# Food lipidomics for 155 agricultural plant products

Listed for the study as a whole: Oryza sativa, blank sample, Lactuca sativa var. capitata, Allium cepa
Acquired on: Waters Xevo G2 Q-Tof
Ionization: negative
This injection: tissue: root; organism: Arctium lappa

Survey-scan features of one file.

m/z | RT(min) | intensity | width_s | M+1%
112.9981 | 11.49 | 1.7e2 | 3 | -
138.0317 | 11.49 | 1.6e2 | 2 | -
734.4564 | 11.49 | 1.7e2 | 2 | -
146.9637 | 11.50 | 3.3e2 | 2 | -
158.9744 | 11.50 | 2.3e2 | 3 | -
187.9441 | 11.51 | 3.7e2 | 1 | -
756.4407 | 11.51 | 2.8e2 | 6 | -
139.0021 | 11.51 | 1.8e2 | 2 | -
124.0535 | 11.51 | 1.7e2 | 2 | -
322.7093 | 11.51 | 2.7e2 | 2 | -
106.0401 | 11.51 | 2.5e2 | 1 | -
815.4084 | 11.51 | 1.9e2 | 2 | -
732.4395 | 11.51 | 1.6e2 | 1 | -
142.8811 | 11.51 | 2.8e2 | 6 | -
120.0607 | 11.51 | 2.6e2 | 1 | -
121.0305 | 11.51 | 1.8e2 | 2 | -
670.4465 | 11.51 | 1.7e2 | 4 | -
791.4045 | 11.52 | 1.9e2 | 2 | -
756.4293 | 11.52 | 2.5e2 | 2 | -
123.0581 | 11.53 | 3.1e2 | 1 | -
136.0533 | 11.53 | 1.7e2 | 1 | -
318.7202 | 11.53 | 1.5e2 | 4 | -
432.6299 | 11.53 | 1.8e2 | 1 | -
144.8847 | 11.54 | 2.4e2 | 1 | -
124.0517 | 11.54 | 1.5e2 | 2 | -
148.0523 | 11.55 | 2.3e2 | 1 | -
758.4590 | 11.55 | 2.7e2 | 1 | -
195.8135 | 11.55 | 2.4e2 | 3 | -
694.4531 | 11.56 | 3.8e2 | 3 | -
691.4391 | 11.56 | 1.8e2 | 1 | -
144.8815 | 11.56 | 3.7e2 | 2 | -
106.0426 | 11.56 | 2.0e2 | 2 | -
673.4777 | 11.57 | 2.5e2 | 3 | 46
187.9394 | 11.57 | 2.1e2 | 2 | -
127.0533 | 11.57 | 3.0e2 | 2 | -
756.4507 | 11.57 | 1.6e2 | 3 | -
137.0341 | 11.58 | 2.4e2 | 2 | -
322.7173 | 11.58 | 3.7e2 | 2 | -
697.4780 | 11.58 | 3.7e2 | 3 | -
197.8013 | 11.58 | 2.3e2 | 2 | -
753.4114 | 11.58 | 2.2e2 | 1 | -
134.0353 | 11.58 | 1.6e2 | 4 | -
146.9605 | 11.58 | 1.8e2 | 1 | -
136.0515 | 11.59 | 2.1e2 | 3 | -
106.0375 | 11.59 | 1.6e2 | 5 | -
692.4299 | 11.60 | 1.6e2 | 1 | -
691.4270 | 11.60 | 1.5e2 | 2 | -
322.7119 | 11.60 | 2.5e2 | 2 | -
158.9745 | 11.60 | 2.1e2 | 1 | -
698.4682 | 11.61 | 1.4e2 | 1 | -
320.7149 | 11.62 | 3.3e2 | 3 | -
139.0031 | 11.62 | 1.9e2 | 3 | -
734.4471 | 11.62 | 1.7e2 | 2 | -
729.4172 | 11.62 | 1.6e2 | 4 | -
112.0400 | 11.62 | 1.4e2 | 3 | -
669.4420 | 11.63 | 3.8e2 | 2 | 46
124.0504 | 11.63 | 1.7e2 | 1 | -
937.5051 | 11.63 | 1.4e2 | 3 | -
134.0335 | 11.64 | 1.4e2 | 1 | -
130.0420 | 11.64 | 1.5e2 | 3 | -
694.4462 | 11.65 | 3.6e2 | 2 | -
669.4509 | 11.65 | 3.6e2 | 4 | -
756.4429 | 11.65 | 3.1e2 | 3 | -
100.9342 | 11.66 | 3.2e2 | 1 | -
142.8844 | 11.66 | 2.3e2 | 2 | -
670.4686 | 11.66 | 1.7e2 | 2 | -
758.4639 | 11.67 | 1.5e2 | 1 | -
134.0350 | 11.68 | 1.9e2 | 1 | -
699.4801 | 11.68 | 1.8e2 | 2 | -
182.8355 | 11.68 | 1.6e2 | 3 | -
485.2879 | 11.68 | 1.4e2 | 3 | -
219.8493 | 11.69 | 1.6e2 | 3 | -
146.9644 | 11.69 | 3.0e2 | 2 | -
123.0565 | 11.69 | 2.1e2 | 2 | -
158.9731 | 11.69 | 1.4e2 | 5 | -
187.9416 | 11.69 | 2.6e2 | 5 | -
150.0662 | 11.69 | 2.3e2 | 3 | -
195.8124 | 11.69 | 1.7e2 | 3 | -
137.0353 | 11.69 | 1.5e2 | 2 | -
694.4400 | 11.70 | 4.7e2 | 2 | -
142.8783 | 11.70 | 1.4e2 | 3 | -
120.0565 | 11.70 | 3.5e2 | 1 | -
124.0519 | 11.70 | 1.9e2 | 3 | -
122.0381 | 11.70 | 1.6e2 | 1 | -
734.4487 | 11.70 | 1.4e2 | 4 | -
697.4787 | 11.71 | 3.5e2 | 3 | -
123.0534 | 11.71 | 1.6e2 | 1 | -
158.9790 | 11.71 | 1.4e2 | 1 | -
780.4365 | 11.72 | 1.4e2 | 1 | -
107.0259 | 11.72 | 2.4e2 | 2 | -
672.4665 | 11.73 | 4.9e2 | 3 | -
123.0556 | 11.74 | 2.3e2 | 2 | -
320.7132 | 11.74 | 4.7e2 | 3 | -
136.0473 | 11.74 | 2.7e2 | 2 | -
791.4195 | 11.74 | 2.5e2 | 4 | -
199.8048 | 11.74 | 1.4e2 | 3 | -
110.0363 | 11.75 | 2.2e2 | 2 | -
144.8774 | 11.75 | 4.2e2 | 3 | -
485.2786 | 11.75 | 2.4e2 | 2 | -
699.5002 | 11.76 | 2.2e2 | 3 | -
